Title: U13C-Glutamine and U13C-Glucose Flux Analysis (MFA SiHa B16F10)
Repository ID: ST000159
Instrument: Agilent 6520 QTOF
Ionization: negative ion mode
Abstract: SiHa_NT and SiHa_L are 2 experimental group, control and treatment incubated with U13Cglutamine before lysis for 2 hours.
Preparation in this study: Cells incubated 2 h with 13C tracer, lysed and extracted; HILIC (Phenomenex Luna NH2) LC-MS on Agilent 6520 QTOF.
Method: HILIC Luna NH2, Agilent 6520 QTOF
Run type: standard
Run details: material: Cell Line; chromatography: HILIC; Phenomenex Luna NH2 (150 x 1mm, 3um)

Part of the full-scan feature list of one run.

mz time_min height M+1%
698.123 16.50 7.5e3 31
134.045 16.50 5.4e3 -
367.088 16.50 2.7e3 -
980.017 16.51 2.3e5 21
966.001 16.51 1.7e5 22
955.972 16.51 1.2e5 18
805.986 16.51 1.2e5 16
1040.039 16.51 1.1e5 25
119.035 16.51 6.4e4 -
999.920 16.51 2.2e4 -
1001.918 16.51 2.1e4 -
705.991 16.51 1.1e4 -
691.975 16.51 9.3e3 -
1033.988 16.51 5.7e3 -
363.033 16.51 5.6e3 15
371.019 16.51 4.7e3 14
448.994 16.53 4.1e3 22
686.099 16.55 2.0e4 27
459.031 16.55 1.4e4 12
138.982 16.55 7.8e3 -
384.968 16.55 6.6e3 21
388.967 16.55 4.5e3 -
787.157 16.55 4.3e3 -
229.013 16.56 6.2e4 6
271.098 16.56 2.8e3 -
306.990 16.58 8.6e3 -
529.062 16.58 8.0e3 -
193.056 16.58 2.6e3 -
664.118 16.60 2.5e5 24
331.556 16.60 2.2e4 30
96.971 16.60 1.5e4 -
388.971 16.60 4.4e3 27
310.991 16.61 5.9e3 -
489.042 16.63 1.2e4 13
326.980 16.65 2.2e4 7
207.016 16.65 7.1e3 -
270.969 16.65 5.7e3 -
387.001 16.66 1.0e4 -
519.052 16.70 1.9e4 16
199.002 16.70 6.1e3 -
455.098 16.70 5.1e3 30
541.035 16.70 3.7e3 -
356.991 16.71 1.5e4 9
174.947 16.71 6.0e3 -
579.071 16.73 5.6e3 18
571.045 16.73 3.7e3 -
259.024 16.75 1.2e5 7
289.034 16.75 9.5e4 9
252.916 16.75 6.4e3 -
549.063 16.76 1.6e4 16
288.951 16.83 1.8e4 17
366.929 16.83 6.6e3 27
287.955 16.83 5.3e3 -
198.956 16.83 3.8e3 -
367.011 16.85 7.6e3 -
300.977 16.85 3.0e3 -
337.001 16.88 9.3e3 -
414.979 16.90 7.0e3 15
310.856 16.91 4.2e3 -
384.837 16.91 4.0e3 -
309.858 16.91 3.6e3 -
389.835 16.91 3.6e3 -
306.858 16.91 3.2e3 -
401.079 16.91 2.7e3 -
346.058 16.93 2.3e4 14
390.834 16.93 7.6e3 16
312.858 16.93 7.1e3 11
388.834 16.93 5.1e3 -
386.834 16.93 3.3e3 -
444.976 16.93 3.2e3 -
310.900 16.93 2.9e3 -
312.856 16.95 6.4e3 12
387.835 16.95 4.3e3 -
428.939 16.95 2.8e3 -
121.031 16.95 2.8e3 -
237.873 16.98 6.6e3 -
424.034 16.98 2.8e3 -
239.873 17.00 5.1e3 -
242.874 17.00 4.5e3 -
240.873 17.01 1.0e4 -
234.875 17.03 5.9e3 -
318.854 17.03 5.7e3 -
112.940 17.03 5.0e3 -
416.271 17.03 2.7e3 -
156.945 17.05 2.6e3 -
316.851 17.06 4.5e3 -
236.874 17.06 4.2e3 -
160.895 17.06 3.1e3 -
285.101 17.06 2.6e3 -
207.072 17.08 1.2e4 -
238.873 17.08 7.8e3 -
159.896 17.08 3.3e3 -
320.853 17.08 3.1e3 -
315.852 17.10 4.4e3 -
156.897 17.10 3.1e3 -
317.853 17.13 2.6e3 -
162.896 17.15 5.4e3 -
265.151 17.18 2.8e3 -
271.101 17.20 2.9e3 -
395.872 17.26 2.8e3 -
116.965 17.31 3.1e3 -
156.947 17.35 3.4e3 -
253.021 17.36 2.7e3 -
174.951 17.38 2.4e4 -
330.905 17.38 6.0e3 -
372.861 17.38 3.9e3 -
313.893 17.38 2.7e3 -
234.917 17.40 2.0e4 -
312.894 17.40 1.5e4 -
252.927 17.40 1.1e4 -
390.869 17.40 4.2e3 -
291.034 17.40 3.4e3 -
265.006 17.40 2.8e3 -
338.898 17.43 7.2e3 -
294.886 17.45 6.4e3 -
436.971 17.45 5.9e3 -
274.888 17.48 2.8e3 -
155.949 17.56 3.7e3 -
196.909 17.63 3.1e3 -
194.909 17.65 2.5e4 -
272.886 17.65 9.0e3 22
195.909 17.68 4.5e3 -
176.901 17.68 3.8e3 -
519.008 17.73 4.5e3 -
442.031 17.73 4.1e3 17
747.090 17.73 4.0e3 34
725.110 17.75 8.2e3 30
466.027 17.76 3.4e3 -
362.054 17.78 3.6e5 13
440.030 17.78 5.4e4 18
384.035 17.78 2.0e4 16
595.983 17.78 5.9e3 33
621.980 17.78 3.2e3 35
518.007 17.80 1.6e4 -
422.019 17.80 5.6e3 25
544.004 17.81 5.9e3 29
603.969 17.81 3.4e3 32
264.010 17.86 4.5e3 -
500.843 17.90 2.9e3 -
176.048 17.93 4.1e3 -
312.899 17.98 3.6e3 30
155.949 18.01 4.3e3 -
195.038 18.01 3.2e3 -
439.879 18.01 2.9e3 -
396.868 18.05 2.1e4 28
258.924 18.05 8.1e3 -
578.818 18.05 3.9e3 52
370.871 18.05 3.5e3 28
473.849 18.05 2.9e3 -
154.950 18.06 3.7e4 -
474.845 18.06 1.3e4 35
335.904 18.06 8.1e3 -
173.960 18.06 7.1e3 -
500.842 18.06 3.4e3 -
293.894 18.06 3.3e3 -
517.855 18.06 2.9e3 -
412.827 18.06 2.7e3 -
208.938 18.06 2.7e3 -
172.960 18.08 6.2e4 -
336.901 18.08 3.4e4 25
263.008 18.08 2.3e4 -
136.939 18.08 9.0e3 -
518.852 18.08 6.3e3 39
440.875 18.08 6.1e3 -
414.877 18.08 4.9e3 38
456.834 18.08 4.4e3 43
534.812 18.08 4.0e3 47
274.884 18.08 3.5e3 -
352.862 18.08 3.4e3 -
356.995 18.08 2.7e3 -
310.904 18.10 5.7e3 27
395.871 18.10 5.3e3 -
174.060 18.10 3.3e3 -
292.894 18.13 1.4e4 -
233.926 18.13 2.7e3 -
558.066 18.16 3.6e3 -
253.024 18.16 2.7e3 -
232.927 18.18 1.7e4 -
156.948 18.18 3.7e3 -
294.893 18.18 3.0e3 -
464.956 18.20 3.4e3 29
430.974 18.20 3.1e3 -
534.943 18.20 3.0e3 29
455.974 18.20 3.0e3 -
359.986 18.20 2.9e3 -
456.970 18.21 1.3e4 18
316.976 18.21 1.3e4 12
360.983 18.21 1.2e4 -
378.994 18.21 1.1e4 16
438.961 18.21 7.6e3 21
352.997 18.21 4.7e3 12
437.969 18.21 2.8e3 -
177.042 18.23 3.4e3 -
342.973 18.23 3.2e3 -
542.933 18.23 2.6e3 36
377.997 18.25 2.9e3 -
257.009 18.25 2.7e3 -
275.020 18.26 1.7e5 8
450.950 18.26 3.0e3 -
195.048 18.26 2.7e3 -
